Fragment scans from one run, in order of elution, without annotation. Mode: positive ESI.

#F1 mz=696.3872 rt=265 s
135.114 ... 816
149.130 ... 770
163.148 ... 1146
219.023 ... 1033
261.224 ... 3799
277.137 ... 724
301.136 ... 948
308.229 ... 698
311.079 ... 777
335.257 ... 764
347.100 ... 948
353.223 ... 790
358.162 ... 3147
358.664 ... 1304
365.105 ... 1251
411.254 ... 5728
412.262 ... 751
421.129 ... 1119
537.233 ... 737
537.305 ... 10000
538.312 ... 1573
625.312 ... 1014

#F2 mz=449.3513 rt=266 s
123.081 ... 1497
143.084 ... 1100
145.102 ... 894
147.120 ... 927
159.114 ... 1121
171.115 ... 889
173.133 ... 951
175.147 ... 1216
187.148 ... 1008
189.166 ... 1741
190.165 ... 1106
197.137 ... 930
211.148 ... 889
265.148 ... 960
281.223 ... 1381
287.200 ... 1869
299.235 ... 1631
305.212 ... 10000
306.217 ... 2189
317.248 ... 4160
376.192 ... 990
413.306 ... 1109

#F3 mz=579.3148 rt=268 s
107.085 ... 521
109.100 ... 496
121.101 ... 753
123.116 ... 600
133.101 ... 518
135.117 ... 811
145.102 ... 569
147.118 ... 556
149.132 ... 1053
159.117 ... 752
161.132 ... 492
163.148 ... 933
173.133 ... 1151
187.147 ... 817
191.001 ... 409
243.211 ... 2944
244.215 ... 573
261.221 ... 10000
262.224 ... 1947
335.259 ... 1213
353.268 ... 2467
354.272 ... 414

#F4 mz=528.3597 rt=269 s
119.085 ... 2900
133.102 ... 2102
135.116 ... 2986
147.116 ... 4717
154.049 ... 3154
161.133 ... 3074
199.148 ... 2233
201.165 ... 4121
211.147 ... 4565
215.179 ... 7051
218.081 ... 4143
225.163 ... 2408
229.161 ... 4761
229.194 ... 3350
236.094 ... 8965
243.171 ... 2861
290.140 ... 2185
321.258 ... 4509
339.270 ... 8149
340.269 ... 2236
382.199 ... 2098
492.312 ... 10000

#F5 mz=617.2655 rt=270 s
162.113 ... 642
183.003 ... 671
201.007 ... 1132
240.969 ... 991
246.968 ... 674
264.970 ... 3308
282.980 ... 6501
300.991 ... 10000
301.992 ... 1252
317.178 ... 3267
318.183 ... 1159
335.189 ... 3565
336.191 ... 648
357.018 ... 1071
375.026 ... 1446
391.213 ... 1452
393.972 ... 868
489.191 ... 820
540.008 ... 3112
557.210 ... 984
558.025 ... 790
599.217 ... 1162

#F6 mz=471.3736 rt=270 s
119.087 ... 2568
121.102 ... 2554
133.100 ... 2461
135.115 ... 2737
145.100 ... 4158
147.115 ... 2971
159.118 ... 3784
163.114 ... 2306
163.148 ... 2051
173.131 ... 4377
175.147 ... 2433
177.164 ... 2107
187.148 ... 6699
189.165 ... 5146
201.164 ... 9370
202.168 ... 2751
203.176 ... 4229
205.157 ... 10000
206.163 ... 2207
219.172 ... 1866
223.168 ... 3225
425.339 ... 1874

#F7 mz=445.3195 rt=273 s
109.065 ... 1296
145.102 ... 1442
163.110 ... 1270
165.127 ... 1730
173.095 ... 2815
181.120 ... 1997
183.119 ... 1521
185.133 ... 1809
203.143 ... 1243
227.144 ... 3276
245.156 ... 1451
265.158 ... 1919
283.167 ... 1431
295.206 ... 1235
301.182 ... 2383
311.203 ... 1680
313.216 ... 1316
331.223 ... 2466
391.265 ... 1919
409.271 ... 4768
427.284 ... 10000
428.287 ... 3003

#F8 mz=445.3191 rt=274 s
109.065 ... 1936
121.064 ... 1443
161.096 ... 1453
165.128 ... 2386
173.096 ... 2688
181.123 ... 2098
183.117 ... 1398
185.133 ... 1541
197.132 ... 1486
227.143 ... 3191
245.153 ... 1981
265.159 ... 2756
283.170 ... 2269
301.180 ... 2646
311.200 ... 2056
313.216 ... 1561
331.227 ... 2795
391.263 ... 2295
409.273 ... 5703
410.276 ... 1697
427.284 ... 10000
428.289 ... 2917

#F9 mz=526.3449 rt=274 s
109.101 ... 543
136.039 ... 472
145.101 ... 3267
147.117 ... 588
149.132 ... 1263
161.132 ... 620
185.133 ... 504
199.149 ... 1472
201.164 ... 1707
213.163 ... 1180
215.179 ... 1136
227.144 ... 756
227.179 ... 815
245.153 ... 1013
309.257 ... 10000
310.260 ... 2086
319.241 ... 892
337.252 ... 2411
338.254 ... 691
355.263 ... 3977
356.266 ... 1289
373.276 ... 672

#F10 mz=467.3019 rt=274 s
93.074 ... 626
104.105 ... 2068
113.096 ... 591
125.001 ... 647
151.074 ... 851
173.119 ... 548
176.998 ... 619
178.053 ... 837
184.072 ... 10000
185.074 ... 1406
191.107 ... 605
196.071 ... 584
215.184 ... 992
243.133 ... 633
255.115 ... 1013
258.112 ... 781
285.253 ... 710
286.243 ... 591
351.300 ... 570

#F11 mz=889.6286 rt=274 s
295.204 ... 407
313.214 ... 426
331.226 ... 2394
332.229 ... 530
409.270 ... 436
427.285 ... 2296
428.285 ... 450
445.295 ... 10000
446.300 ... 2993
447.302 ... 491

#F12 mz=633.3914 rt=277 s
85.028 ... 7865
109.104 ... 2360
121.104 ... 2812
122.025 ... 3384
130.085 ... 9584
131.087 ... 5778
133.104 ... 2290
144.103 ... 10000
145.100 ... 3853
148.093 ... 2604
157.050 ... 2065
159.120 ... 2915
164.035 ... 2186
171.113 ... 4338
173.132 ... 2290
174.099 ... 2048
183.066 ... 3123
187.143 ... 2135
213.165 ... 3437
274.117 ... 2707
411.249 ... 4808
504.317 ... 2881

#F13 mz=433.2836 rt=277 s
98.094 ... 2140
119.081 ... 2140
121.096 ... 2140
124.087 ... 2190
128.057 ... 2432
133.065 ... 2116
133.102 ... 2798
137.060 ... 3576
147.043 ... 8344
147.115 ... 2287
161.131 ... 5033
191.107 ... 2165
202.076 ... 2140
217.194 ... 2262
255.207 ... 2651
293.141 ... 2748
319.192 ... 4450
331.223 ... 10000
332.225 ... 3162
355.231 ... 2651
357.287 ... 3137
358.285 ... 3015

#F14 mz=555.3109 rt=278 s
95.086 ... 1354
97.090 ... 696
97.101 ... 703
111.113 ... 1042
121.096 ... 1042
127.035 ... 723
131.082 ... 775
135.117 ... 2487
137.113 ... 814
137.133 ... 2350
139.110 ... 671
149.134 ... 1243
153.128 ... 872
165.093 ... 742
219.210 ... 7563
220.214 ... 762
237.221 ... 10000
238.224 ... 1354
256.239 ... 781
311.258 ... 6152
312.262 ... 1738
347.260 ... 657

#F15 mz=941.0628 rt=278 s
86.095 ... 1175
129.100 ... 919
171.107 ... 508
181.094 ... 1416
187.107 ... 10000
188.108 ... 1111
203.180 ... 550
209.093 ... 1052
228.135 ... 636
298.142 ... 1416
300.160 ... 769
428.250 ... 641
433.267 ... 523
448.248 ... 817
479.183 ... 764
495.292 ... 684
499.284 ... 630
594.324 ... 513
618.351 ... 454
658.290 ... 465
720.349 ... 1127
833.448 ... 481

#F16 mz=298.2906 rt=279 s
91.042 ... 620
93.069 ... 2142
94.064 ... 1633
95.070 ... 677
103.052 ... 649
105.070 ... 2189
107.085 ... 1615
108.084 ... 950
109.100 ... 1691
119.086 ... 1187
122.094 ... 1193
133.101 ... 2269
136.110 ... 660
149.134 ... 782
173.132 ... 984
179.024 ... 596
250.249 ... 3433
251.262 ... 770
262.253 ... 1454
280.218 ... 1025
280.264 ... 10000
281.263 ... 1807

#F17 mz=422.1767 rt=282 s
229.121 ... 324
242.109 ... 599
256.124 ... 890
257.134 ... 426
270.140 ... 10000
271.143 ... 2303
284.156 ... 2479
285.160 ... 454
328.146 ... 367
342.164 ... 1166
343.168 ... 547
344.176 ... 939
405.325 ... 402

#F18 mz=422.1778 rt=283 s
201.082 ... 583
242.109 ... 821
256.124 ... 1214
257.133 ... 466
270.141 ... 10000
271.143 ... 1934
282.140 ... 329
284.155 ... 2700
285.159 ... 401
328.145 ... 493
342.160 ... 963
343.168 ... 381
344.174 ... 1273

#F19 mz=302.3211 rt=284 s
102.091 ... 3798
187.858 ... 2759
284.296 ... 10000

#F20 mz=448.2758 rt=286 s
86.006 ... 2214
91.054 ... 760
105.070 ... 1098
107.087 ... 743
116.068 ... 1544
117.070 ... 1812
119.084 ... 752
131.083 ... 1108
132.011 ... 10000
133.100 ... 1599
134.004 ... 861
145.101 ... 1705
146.028 ... 1106
157.102 ... 997
159.115 ... 825
171.117 ... 951
173.132 ... 706
192.031 ... 1345
218.046 ... 926
342.221 ... 1141
388.228 ... 2245
402.247 ... 2209

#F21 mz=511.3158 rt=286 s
126.020 ... 2175
144.076 ... 2262
151.074 ... 10000
152.078 ... 1213
175.113 ... 1820
179.069 ... 1441
185.044 ... 2212
189.127 ... 1151
191.105 ... 3551
203.049 ... 1074
205.123 ... 1593
231.135 ... 1555
259.080 ... 2403
337.194 ... 1264
349.229 ... 1264
387.286 ... 1188
405.242 ... 1074
432.247 ... 1188
449.252 ... 3199
450.248 ... 1074
467.269 ... 1113
468.163 ... 1655

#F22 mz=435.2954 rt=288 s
145.104 ... 1038
161.131 ... 1216
162.136 ... 962
215.180 ... 1437
219.135 ... 1437
221.151 ... 1197
243.212 ... 1441
247.171 ... 1202
321.165 ... 1995
333.240 ... 9477
334.243 ... 1766
357.241 ... 5208
357.279 ... 5911
358.281 ... 5020
375.252 ... 8363
376.253 ... 1555
395.226 ... 2113
413.237 ... 6018
414.238 ... 2043
431.244 ... 10000
432.253 ... 3898
433.255 ... 1400

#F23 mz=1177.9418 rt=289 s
339.268 ... 659
357.278 ... 10000
358.282 ... 2534
359.285 ... 314
375.288 ... 1547
376.292 ... 363
785.590 ... 760
786.592 ... 367

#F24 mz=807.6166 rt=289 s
357.278 ... 484
415.281 ... 10000
416.285 ... 2617
417.288 ... 347
433.291 ... 1179
434.295 ... 301

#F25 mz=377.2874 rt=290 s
93.069 ... 4077
105.070 ... 5977
107.084 ... 8276
109.100 ... 6147
119.087 ... 5469
121.100 ... 6064
133.101 ... 6763
135.116 ... 8149
145.103 ... 3408
147.118 ... 9160
149.132 ... 8569
159.117 ... 5688
161.131 ... 9858
173.131 ... 3403
175.148 ... 7295
187.148 ... 4668
189.162 ... 5117
193.121 ... 4136
201.164 ... 7256
215.179 ... 7261
357.279 ... 10000
358.286 ... 4795

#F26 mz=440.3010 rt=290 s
98.983 ... 4604
109.100 ... 527
121.103 ... 827
135.118 ... 607
136.114 ... 345
137.134 ... 660
155.010 ... 10000
156.012 ... 667
173.021 ... 726
175.128 ... 332
175.149 ... 345
177.162 ... 565
187.147 ... 719
229.050 ... 565
241.197 ... 391
255.207 ... 338
268.263 ... 712
299.222 ... 412
299.260 ... 5796
300.265 ... 1703
337.239 ... 345
358.285 ... 394

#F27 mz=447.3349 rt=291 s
131.084 ... 1519
133.101 ... 2188
145.100 ... 1938
147.115 ... 1554
159.116 ... 2203
171.117 ... 1492
173.133 ... 3813
175.113 ... 1647
185.132 ... 2130
187.148 ... 3796
199.150 ... 1411
203.143 ... 1246
215.142 ... 1409
225.164 ... 1515
279.212 ... 1655
297.221 ... 4048
315.231 ... 10000
316.235 ... 1613
411.289 ... 6943
412.292 ... 1599
429.298 ... 7222
430.304 ... 2279

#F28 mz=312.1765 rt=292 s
103.054 ... 628
105.068 ... 302
131.049 ... 1504
132.050 ... 383
138.092 ... 766
141.070 ... 9355
142.074 ... 1118
143.085 ... 313
159.042 ... 350
161.059 ... 341
169.065 ... 10000
170.068 ... 1321
185.060 ... 301
197.059 ... 3423
198.060 ... 378
199.073 ... 1974
200.080 ... 620
227.071 ... 4048
228.075 ... 448

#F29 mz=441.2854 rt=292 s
95.086 ... 526
98.984 ... 2764
107.086 ... 401
155.011 ... 5840
165.090 ... 327
173.023 ... 464
268.262 ... 1395
269.262 ... 312
299.259 ... 10000
300.262 ... 1958
301.267 ... 606

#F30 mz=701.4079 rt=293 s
278.146 ... 468
293.055 ... 471
347.092 ... 831
359.171 ... 2167
359.672 ... 619
365.105 ... 1153
421.135 ... 692
539.224 ... 493
539.317 ... 10000
540.326 ... 2752
541.344 ... 777

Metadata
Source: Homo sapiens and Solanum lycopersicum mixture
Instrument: maXis
Material: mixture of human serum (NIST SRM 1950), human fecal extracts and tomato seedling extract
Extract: 70/30 methanol/water, SPE Oasis HLB
Serum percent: 0
Title: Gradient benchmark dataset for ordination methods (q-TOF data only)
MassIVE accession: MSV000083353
